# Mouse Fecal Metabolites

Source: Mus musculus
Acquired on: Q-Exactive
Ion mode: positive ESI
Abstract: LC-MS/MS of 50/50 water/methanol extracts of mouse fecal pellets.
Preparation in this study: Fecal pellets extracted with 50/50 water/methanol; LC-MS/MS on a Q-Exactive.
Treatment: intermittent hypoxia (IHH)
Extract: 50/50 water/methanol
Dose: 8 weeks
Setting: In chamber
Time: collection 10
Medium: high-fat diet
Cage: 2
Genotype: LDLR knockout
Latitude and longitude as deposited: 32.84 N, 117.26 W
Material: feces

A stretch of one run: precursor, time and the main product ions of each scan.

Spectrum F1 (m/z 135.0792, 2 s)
strong (>30%): 135.0793 94.0525 93.0447
medium (5-30%): 84.0318
weak (<5%): 95.0604 95.0556

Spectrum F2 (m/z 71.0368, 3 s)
strong (>30%): 71.0376 55.0552 55.0188
medium (5-30%): 71.0332 57.0583 53.0393
weak (<5%): 56.0504 54.0348 53.0030

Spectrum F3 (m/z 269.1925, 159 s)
strong (>30%): 269.1895 251.1803 241.1949 155.0855 145.1013 143.0858 95.0855
medium (5-30%): 253.1946 252.1628 225.1638 215.1464 197.1326 159.1169 157.1032 147.1172 133.1014 131.0858 120.0811 119.0856 110.0715 107.0855 107.0503 105.0700 93.0698 86.0965 84.0808 81.0700 72.0810

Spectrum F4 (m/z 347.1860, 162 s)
strong (>30%): 347.1858
medium (5-30%): 331.1900 329.1797 313.1839 301.1798 285.1843 283.1686 267.1740 265.1627 249.1639 239.1792 227.1065 225.1280 199.1119 185.0963 163.0753 161.0963 145.1012 145.0650 135.0806 133.1013 119.0858 107.0855 105.0699 95.0855 86.0965 81.0701 70.0654

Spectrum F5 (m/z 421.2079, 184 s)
strong (>30%): 378.1533 243.0873
medium (5-30%): 421.2085 379.1568 244.0931

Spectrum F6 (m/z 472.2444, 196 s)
strong (>30%): 180.1020
medium (5-30%): 348.1633 347.1599 304.1725 303.1694 181.1054 168.0655 124.0758

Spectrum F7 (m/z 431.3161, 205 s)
strong (>30%): 431.3171 415.3223 413.3075 395.2948 310.1286 290.1021 271.2048 269.1888 253.1949 161.1326 159.1189 147.1173 145.1014 133.1012 131.0858 125.0963 121.1014 120.0659 119.0857 109.1012 107.0856 99.0804 95.0855 93.0698 86.0965 81.0700 70.0655 69.0702

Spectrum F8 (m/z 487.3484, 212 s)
strong (>30%): 270.0791 247.1688 218.1539 201.1644 199.1487 187.1483 185.1326 175.1482 173.1325 171.1167 162.1125 161.1325 159.1168 157.1012 149.1324 147.1170 145.1013 135.1170 133.1012 125.0962 121.1013 119.0857 109.1012 107.0856 105.0698 95.0855 93.0699 81.0700

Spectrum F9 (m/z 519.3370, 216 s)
strong (>30%): 464.2695 337.2525 199.1483 185.1326 175.1483 173.1326 171.1170 161.1326 159.1170 148.0041 147.1170 145.1014 135.1171 133.1013 129.1024 128.0180 126.0221 124.0884 123.0800 121.1014 119.0856 109.1013 107.0857 95.0856 93.0700 86.0965 84.0810 81.0701

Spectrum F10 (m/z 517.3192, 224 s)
strong (>30%): 517.3173 447.3468 199.1515 187.1482 185.1329 175.1485 173.1328 171.1169 161.1326 159.1170 157.1034 149.0962 147.1172 145.1016 135.1171 133.1013 131.0856 126.0222 123.0805 121.1013 119.0857 109.1014 107.0855 105.0699 95.0856 93.0699 84.0809 81.0700

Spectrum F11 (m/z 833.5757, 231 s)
strong (>30%): 371.2579 353.2473
medium (5-30%): 389.2690 373.2726 372.2615 355.2608 354.2507 335.2361 271.1687 245.1530
weak (<5%): 427.2452

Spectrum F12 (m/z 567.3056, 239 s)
strong (>30%): 442.2225 180.1020
medium (5-30%): 443.2260 304.1728 303.1693 181.1054 179.0941 177.0547 69.0702
weak (<5%): 124.0758 120.0808

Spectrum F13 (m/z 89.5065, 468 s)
strong (>30%): 88.0042 87.0040 72.9373
medium (5-30%): 84.9457 77.9988 57.9352 55.9348
weak (<5%): 74.9977
